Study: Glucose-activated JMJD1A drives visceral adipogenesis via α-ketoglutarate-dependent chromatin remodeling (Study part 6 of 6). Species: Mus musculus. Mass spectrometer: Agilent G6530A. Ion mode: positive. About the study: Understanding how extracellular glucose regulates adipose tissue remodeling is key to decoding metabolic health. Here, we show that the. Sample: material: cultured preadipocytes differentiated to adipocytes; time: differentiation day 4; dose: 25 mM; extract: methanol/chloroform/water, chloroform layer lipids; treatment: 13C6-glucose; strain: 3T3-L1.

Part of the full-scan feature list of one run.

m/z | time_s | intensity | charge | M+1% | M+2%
253.183 | 1152 | 2.9e2 | - | - | -
402.287 | 1152 | 2.6e2 | - | - | -
296.240 | 1153 | 5.6e2 | - | - | -
109.072 | 1153 | 3.6e2 | - | - | -
128.106 | 1153 | 2.8e2 | - | - | -
172.148 | 1154 | 5.5e2 | - | - | -
448.288 | 1154 | 3.3e2 | - | - | -
163.134 | 1154 | 2.8e2 | - | - | -
202.142 | 1154 | 2.6e2 | - | - | -
435.320 | 1154 | 2.6e2 | - | - | -
300.291 | 1154 | 2.3e2 | - | - | -
139.117 | 1154 | 3.2e2 | - | - | -
415.304 | 1154 | 3.2e2 | - | - | -
272.258 | 1154 | 3.0e2 | - | - | -
130.085 | 1154 | 2.5e2 | - | - | -
155.071 | 1154 | 2.2e2 | - | - | -
283.267 | 1155 | 2.7e2 | - | - | -
297.243 | 1155 | 2.6e2 | - | - | -
287.219 | 1155 | 2.5e2 | - | - | -
241.176 | 1156 | 3.6e2 | - | - | -
127.112 | 1156 | 3.4e2 | - | - | -
114.105 | 1156 | 3.7e2 | - | - | -
297.248 | 1156 | 2.5e2 | - | - | -
282.280 | 1157 | 3.6e2 | - | - | -
202.146 | 1157 | 2.7e2 | - | - | -
437.344 | 1157 | 2.6e2 | - | - | -
111.049 | 1157 | 2.2e2 | - | - | -
109.075 | 1158 | 3.0e2 | - | - | -
434.249 | 1158 | 2.6e2 | - | - | -
313.982 | 1158 | 2.1e2 | - | - | -
241.216 | 1159 | 3.5e2 | - | - | -
172.146 | 1160 | 5.5e2 | - | - | -
285.296 | 1160 | 2.5e2 | - | - | -
822.756 | 1162 | 3.0e2 | - | - | -
125.069 | 1162 | 2.6e2 | - | - | -
371.313 | 1162 | 2.2e2 | - | - | -
207.162 | 1162 | 3.9e2 | - | - | -
269.245 | 1162 | 2.8e2 | - | - | -
203.122 | 1162 | 2.6e2 | - | - | -
281.213 | 1162 | 2.6e2 | - | - | -
